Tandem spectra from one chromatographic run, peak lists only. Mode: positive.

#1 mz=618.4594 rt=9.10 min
large (> 20 %): m/z 115.109 117.088 173.151 175.130 233.172 291.212 540.001
medium (5–20 %): m/z 101.094 115.073 173.116 174.154 176.135 234.178 243.934 290.921 292.914 331.951 349.253 351.950 393.972 477.983 558.006

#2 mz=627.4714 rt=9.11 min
large (> 20 %): m/z 115.109 117.088 173.152 175.130 231.193 233.172
medium (5–20 %): m/z 81.029 99.081 115.074 135.100 174.155 176.134 185.135 251.182 272.197 289.237 291.215 292.213 349.255 543.386 627.462
small (≤ 5 %): m/z 232.195

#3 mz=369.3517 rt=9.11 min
large (> 20 %): m/z 129.052 161.127 189.169 207.140 213.170 367.344 369.346
medium (5–20 %): m/z 105.069 115.073 126.085 141.094 147.065 184.122 207.184 231.063 258.221 259.202 261.190 273.256 333.237 352.329 367.191

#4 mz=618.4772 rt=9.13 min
large (> 20 %): m/z 115.114 117.092 173.153 174.156 175.132 231.196 233.171 247.932 267.938 331.950 349.255 415.972 455.985 477.985 540.000
medium (5–20 %): m/z 269.935 271.933 290.929 291.212 309.950 373.966 393.968

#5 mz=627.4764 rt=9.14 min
large (> 20 %): m/z 81.030 115.111 117.088 173.151 175.134 231.195 233.173 627.474
medium (5–20 %): m/z 157.128 159.136 173.120 176.133 188.121 191.165 243.173 249.213 291.215 309.234 347.280 369.257 429.280 467.357

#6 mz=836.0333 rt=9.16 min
large (> 20 %): m/z 117.091 175.130 233.165 808.014 836.034
medium (5–20 %): m/z 81.031 116.113 200.170 219.226 227.199 241.224 248.918 269.256 283.276 299.920 451.955 534.382 676.546 695.990 803.629 809.025 833.438

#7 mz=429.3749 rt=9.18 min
large (> 20 %): m/z 107.092 125.090 165.096 177.099 191.118 219.144 227.148 233.146 234.172 413.372 427.321 427.405
medium (5–20 %): m/z 129.052 176.087 192.101 205.118 215.193 222.080 289.202 301.124 383.378 415.205

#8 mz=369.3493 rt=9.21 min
large (> 20 %): m/z 128.098 135.105 135.119 137.092 149.128 173.144 177.121 185.169 219.209 221.153 243.206 244.216 259.235 263.234 266.182 268.973 285.005 310.223 355.054 356.090 367.324 367.353

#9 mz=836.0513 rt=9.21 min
large (> 20 %): m/z 115.108 117.095 173.151 215.143 217.182 255.253 271.124 287.255 305.249 328.975 349.260 389.267 432.926 447.236 473.428 499.379 564.002 675.974 807.969 808.011 833.577 836.043

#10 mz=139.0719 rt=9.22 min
large (> 20 %): m/z 97.070 139.070
medium (5–20 %): m/z 120.090

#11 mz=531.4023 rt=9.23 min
large (> 20 %): m/z 85.101 87.039 98.070 104.991 123.004 161.094 213.177 262.252 270.251 273.174 291.185 346.156 348.217 371.369 394.245 516.473 529.400 531.401
medium (5–20 %): m/z 162.130 179.141 233.193 241.204

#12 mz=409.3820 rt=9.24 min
large (> 20 %): m/z 409.386
medium (5–20 %): m/z 109.080 137.123 137.137 147.100 150.904 159.112 161.141 163.142 189.153 191.166 217.192 237.109 257.059 257.200 257.231 312.149 313.298 328.292 339.300 353.318 391.293

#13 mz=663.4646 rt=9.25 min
large (> 20 %): m/z 251.047 327.089 383.145 439.217 495.270 496.275 551.334 552.335 607.356 607.408 608.404 663.461
medium (5–20 %): m/z 115.073 177.161 213.185 297.273 327.044 328.094 384.155 439.135 440.214 553.324

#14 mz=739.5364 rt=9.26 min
large (> 20 %): m/z 299.070 739.527
medium (5–20 %): m/z 87.043 117.095 157.117 181.073 197.159 223.053 255.238 281.025 281.047 395.236 407.308 415.008 415.052 429.090 485.296 503.096 591.557 735.533 737.503 737.561

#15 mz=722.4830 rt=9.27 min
large (> 20 %): m/z 383.143 439.207 440.205 495.264 551.331 607.397 608.395 663.454 664.455
medium (5–20 %): m/z 271.275 281.245 327.090 384.138 496.264 496.290 552.336 665.459
small (≤ 5 %): m/z 374.272 384.157 449.292 553.342 685.454

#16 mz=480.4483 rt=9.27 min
large (> 20 %): m/z 226.215 244.227
medium (5–20 %): m/z 124.086 191.173 227.220 237.220 245.229
small (≤ 5 %): m/z 129.091 160.038 198.184 203.123 207.132 216.196 228.200 229.149 255.227 294.206 326.212 345.282 351.221 379.211 405.356

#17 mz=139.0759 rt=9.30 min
large (> 20 %): m/z 139.075
medium (5–20 %): m/z 110.076

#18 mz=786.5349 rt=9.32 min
large (> 20 %): m/z 124.085 495.266 551.333 607.391 663.449 664.465
medium (5–20 %): m/z 102.062 115.061 117.092 123.092 125.080 291.216 327.085 328.080 383.146 422.252 439.193 496.276 552.332 608.399 665.461 786.543

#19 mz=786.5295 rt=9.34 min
large (> 20 %): m/z 124.087 439.207 495.264 607.382 663.452 664.456
medium (5–20 %): m/z 123.996 125.092 242.220 251.048 308.116 327.079 370.088 383.137 395.244 496.273 551.324 552.348 608.398 665.464 784.555 786.532

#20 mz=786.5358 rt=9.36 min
large (> 20 %): m/z 124.087 663.445
medium (5–20 %): m/z 125.084 233.174 383.143 439.199 551.327 607.379 663.310 664.456 665.374 665.451
small (≤ 5 %): m/z 87.043 117.090 232.162 249.148 321.237 383.107 440.200 495.254 552.315 608.388

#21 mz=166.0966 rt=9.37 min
large (> 20 %): m/z 166.097
medium (5–20 %): m/z 148.071

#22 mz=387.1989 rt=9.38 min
large (> 20 %): m/z 109.064 111.073 157.085 197.143 327.130 329.160 385.172 385.209 387.198
medium (5–20 %): m/z 169.089 199.129 209.149 225.040 269.180 297.087 312.146 341.203 343.197 350.214 369.216 385.245

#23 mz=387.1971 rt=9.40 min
large (> 20 %): m/z 113.060 157.085 158.089 167.053 215.092 230.159 326.246 341.201 385.286 385.352 387.197
medium (5–20 %): m/z 107.082 125.098 220.053 291.169 335.223 351.259 385.189

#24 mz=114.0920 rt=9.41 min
large (> 20 %): m/z 114.091
medium (5–20 %): m/z 113.056 113.107

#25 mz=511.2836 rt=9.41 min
large (> 20 %): m/z 142.938 264.264 492.477 493.476 511.281
medium (5–20 %): m/z 109.068 117.057 124.085 160.949 166.096 240.994 249.153 250.253 252.263 282.271 282.297 355.178 474.467 487.807 489.819 493.439 509.243

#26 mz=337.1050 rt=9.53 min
large (> 20 %): m/z 125.123 337.107
medium (5–20 %): m/z 109.098 119.084 207.115 277.178 278.173 280.119 289.195 317.214 321.306 335.226

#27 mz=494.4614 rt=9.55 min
large (> 20 %): m/z 226.217 244.225 254.250
medium (5–20 %): m/z 141.091 227.214 228.219 240.229 245.220 255.247 268.272 272.257 273.256 365.807 432.354 494.455
small (≤ 5 %): m/z 116.082 169.126 198.901 207.212 363.199 459.384 491.410

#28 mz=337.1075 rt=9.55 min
large (> 20 %): m/z 121.058 125.129 127.110 128.099 139.117 147.078 167.066 183.096 321.253 335.295
medium (5–20 %): m/z 133.097

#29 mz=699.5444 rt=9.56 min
large (> 20 %): m/z 233.174 697.564 699.544
medium (5–20 %): m/z 175.073 183.067 189.075 203.125 221.118 229.197 245.214 256.225 281.289 287.144 341.157 349.247 371.213 399.144 411.350 445.285 518.491 621.444 696.557

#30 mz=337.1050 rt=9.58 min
large (> 20 %): m/z 111.079 124.090 153.057 163.108 199.130 249.111 252.046 319.302 321.254 335.183 337.100
medium (5–20 %): m/z 123.082 169.085 184.165 194.968 241.876 291.145 312.031 319.149 319.885 322.172 335.222

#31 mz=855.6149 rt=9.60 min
large (> 20 %): m/z 855.616
medium (5–20 %): m/z 117.093 173.160 810.013 852.671
small (≤ 5 %): m/z 87.048 101.069 203.120 227.200 231.194 269.281 282.251 313.201 349.247 355.067 361.025 371.104 395.267 412.202 601.404 739.608 853.679

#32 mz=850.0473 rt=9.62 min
large (> 20 %): m/z 807.999 850.045
medium (5–20 %): m/z 543.955 675.978 809.001
small (≤ 5 %): m/z 115.113 117.090 175.126 175.991 227.197 231.195 245.937 281.239 319.935 359.943 369.928 371.100 451.964 467.336 563.966 655.971 810.003

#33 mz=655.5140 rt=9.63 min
large (> 20 %): m/z 655.513
medium (5–20 %): m/z 87.044 90.057 100.108 125.020 171.100 171.135 173.160 198.151 203.132 205.191 222.117 255.118 261.173 310.272 341.157 353.158 365.194 481.233 597.554 639.126 653.550

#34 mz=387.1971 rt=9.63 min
large (> 20 %): m/z 109.096 176.114 223.063 340.345 343.206 385.165 387.194
medium (5–20 %): m/z 99.081 199.114 297.086 312.184 325.192 341.183 349.354 367.331 380.806 385.224 385.264

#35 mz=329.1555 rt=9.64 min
large (> 20 %): m/z 329.155
medium (5–20 %): m/z 107.083 173.106 173.136 179.108 181.164 189.018 193.127 197.123 224.113 231.206 239.089 259.877 268.119 271.113 307.210 308.911 309.266 311.210

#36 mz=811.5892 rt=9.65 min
large (> 20 %): m/z 811.588
medium (5–20 %): m/z 117.092 157.121 227.199 809.598
small (≤ 5 %): m/z 97.098 99.080 124.087 166.094 167.054 175.136 178.087 191.179 261.030 271.185 281.249 291.217 294.224 487.321 530.167 541.390 713.484

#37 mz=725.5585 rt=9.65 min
large (> 20 %): m/z 725.548
medium (5–20 %): m/z 173.159
small (≤ 5 %): m/z 115.125 207.179 229.166 231.189 233.176 239.157 254.215 316.284 327.085 384.126 388.200 439.196 439.233 457.361 495.261 581.322 663.451 721.591 723.475 723.536

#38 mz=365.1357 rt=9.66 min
large (> 20 %): m/z 365.140
medium (5–20 %): m/z 111.082 149.025 169.079 205.107 213.081 213.150 222.156 257.203 323.104 345.283 347.290 349.201 363.299
small (≤ 5 %): m/z 161.043

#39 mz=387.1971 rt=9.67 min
large (> 20 %): m/z 101.058 137.137 167.018 179.111 257.160 385.265 387.199
medium (5–20 %): m/z 145.099 165.101 192.108 199.094 229.103 235.166 264.219 273.027 304.340 339.336 359.172 369.258 371.220
small (≤ 5 %): m/z 385.213

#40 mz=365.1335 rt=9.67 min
large (> 20 %): m/z 123.054 137.057 165.169 185.120 189.095 196.076 205.208 213.146 220.191 240.122 251.161 256.231 261.174 269.195 323.179 334.318 348.327 349.249 363.174 363.202

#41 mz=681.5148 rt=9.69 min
large (> 20 %): m/z 681.507
medium (5–20 %): m/z 597.955 679.508
small (≤ 5 %): m/z 97.061 116.074 123.069 137.054 140.958 184.152 230.225 233.181 307.275 324.175 363.309 364.255 365.132 371.239 465.323 641.927 678.410 678.565 679.609

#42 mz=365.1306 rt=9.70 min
large (> 20 %): m/z 87.050 95.091 153.080 307.147 365.133
medium (5–20 %): m/z 123.046 195.145 205.152 235.136 237.134 334.266 363.212

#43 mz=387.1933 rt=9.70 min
large (> 20 %): m/z 94.044 111.111 124.085 141.089 143.964 165.089 169.092 174.980 183.067 207.120 251.128 255.097 283.287 299.045 326.986 327.044 339.250 341.186 343.119 385.152 385.183 385.281

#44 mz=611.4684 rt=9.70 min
large (> 20 %): m/z 611.464
medium (5–20 %): m/z 84.045 97.094 115.073 136.008 151.117 164.098 197.069 227.195 233.146 252.043 273.176 281.220 283.304 307.155 333.067 365.123 365.172 569.411 591.354 595.529 609.501

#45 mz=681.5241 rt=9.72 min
large (> 20 %): m/z 681.533
small (≤ 5 %): m/z 117.081 119.079 173.098 224.061 239.157 241.223 265.208 281.267 281.311 309.232 329.130 365.159 367.259 369.224 394.186 425.269 455.339 475.182 625.407 679.359 679.487

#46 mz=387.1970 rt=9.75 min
large (> 20 %): m/z 230.995 300.068 329.163 385.249 387.198
medium (5–20 %): m/z 98.983 123.076 185.081 209.124 237.140 255.267 257.131 283.158 283.222 283.315 285.127 291.118 310.198 326.275 328.143 334.192 385.298

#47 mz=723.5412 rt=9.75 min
large (> 20 %): m/z 231.199 301.214 723.544
medium (5–20 %): m/z 103.099 115.113 117.095 119.098 135.107 173.127 174.172 233.183 234.187 235.126 243.169 269.182 353.235 394.392 551.353 561.393 563.394 663.447 721.630

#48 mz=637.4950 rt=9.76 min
large (> 20 %): m/z 87.041 115.069 253.107 267.174 271.253 278.227 282.247 291.180 293.212 295.099 308.156 323.155 341.148 371.228 383.196 412.184 479.806 498.128 531.299 594.291 620.629 635.489

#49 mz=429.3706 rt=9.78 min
large (> 20 %): m/z 109.079 132.099 164.075 165.094 166.087 173.141 177.121 179.102 191.107 197.079 219.120 221.127 234.136 282.188 320.940 336.315 358.130 415.202 415.244 427.167 427.224 427.286

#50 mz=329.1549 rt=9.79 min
large (> 20 %): m/z 329.158
medium (5–20 %): m/z 143.110 185.973 237.096 255.105 269.212 283.288 284.150 307.207 327.079 327.208
small (≤ 5 %): m/z 141.053

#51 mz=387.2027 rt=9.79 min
large (> 20 %): m/z 283.148 385.103 387.202
medium (5–20 %): m/z 183.116 195.096 229.111 237.095 301.128 341.194 355.282 369.132 385.174 385.230

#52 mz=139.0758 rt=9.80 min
large (> 20 %): m/z 138.096 139.074 139.111
medium (5–20 %): m/z 138.055

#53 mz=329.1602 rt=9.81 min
large (> 20 %): m/z 97.067 134.105 165.133 183.058 234.117 245.885 251.214 252.091 283.151 283.282 299.261 310.198 310.234 327.154
medium (5–20 %): m/z 91.121 207.119 253.153

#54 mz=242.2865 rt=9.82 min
large (> 20 %): m/z 161.103 201.184 224.130 225.092

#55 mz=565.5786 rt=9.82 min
large (> 20 %): m/z 281.298 282.277 283.273 299.307 310.313 565.571
medium (5–20 %): m/z 98.988 124.083 137.136 251.069 263.096 309.287 310.184 311.322 327.334 337.117 347.137 355.361 363.269 365.124 551.497 563.401

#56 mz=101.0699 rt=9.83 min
large (> 20 %): m/z 101.072
medium (5–20 %): m/z 100.118

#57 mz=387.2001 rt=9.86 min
large (> 20 %): m/z 183.060 387.198
medium (5–20 %): m/z 95.044 137.051 137.096 161.101 169.080 181.090 184.067 219.206 227.024 241.110 245.220 342.192 342.336 351.319 384.044 384.897 385.181 385.229 385.293
small (≤ 5 %): m/z 96.982

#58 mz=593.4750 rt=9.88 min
large (> 20 %): m/z 593.473
small (≤ 5 %): m/z 140.077 142.943 181.081 205.197 251.128 279.157 307.241 308.298 310.318 324.182 335.145 335.224 336.056 379.210 425.221 473.130 502.433 512.296 533.414 591.276 591.488

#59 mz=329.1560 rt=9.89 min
large (> 20 %): m/z 138.065 255.120 329.157
medium (5–20 %): m/z 98.072 125.098 141.076 160.116 165.110 176.077 177.124 183.062 184.100 251.144 311.196 312.187 327.197
small (≤ 5 %): m/z 230.160

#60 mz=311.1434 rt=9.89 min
large (> 20 %): m/z 309.173 311.142
medium (5–20 %): m/z 181.085 237.096 253.138 264.039 293.210 309.136

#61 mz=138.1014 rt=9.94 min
large (> 20 %): m/z 138.103
medium (5–20 %): m/z 97.073

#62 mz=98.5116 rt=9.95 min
large (> 20 %): m/z 87.003 88.006
medium (5–20 %): m/z 77.996 81.934 90.005 95.015 95.869

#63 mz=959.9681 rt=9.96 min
large (> 20 %): m/z 959.966
small (≤ 5 %): m/z 141.087 187.147 191.104 230.901 272.853 296.835 325.155 341.055 347.173 366.697 385.243 407.115 448.191 449.156 489.110 499.133 506.774 615.390 700.511 957.957 958.029

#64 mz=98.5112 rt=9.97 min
large (> 20 %): m/z 87.001 90.945
medium (5–20 %): m/z 77.996 78.014 82.994 86.004 86.023 87.112 88.006 96.007 97.008
small (≤ 5 %): m/z 92.940

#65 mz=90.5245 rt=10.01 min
large (> 20 %): m/z 87.002 89.002
medium (5–20 %): m/z 81.936 83.990

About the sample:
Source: Homo sapiens
MS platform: maXis
Preparation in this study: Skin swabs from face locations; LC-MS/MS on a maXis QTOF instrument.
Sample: material: facial skin swab; time: end of washout, week 4; treatment: no cleanser (washout, water only)
Study: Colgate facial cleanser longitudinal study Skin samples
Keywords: Facial cleanser, skin, temporal
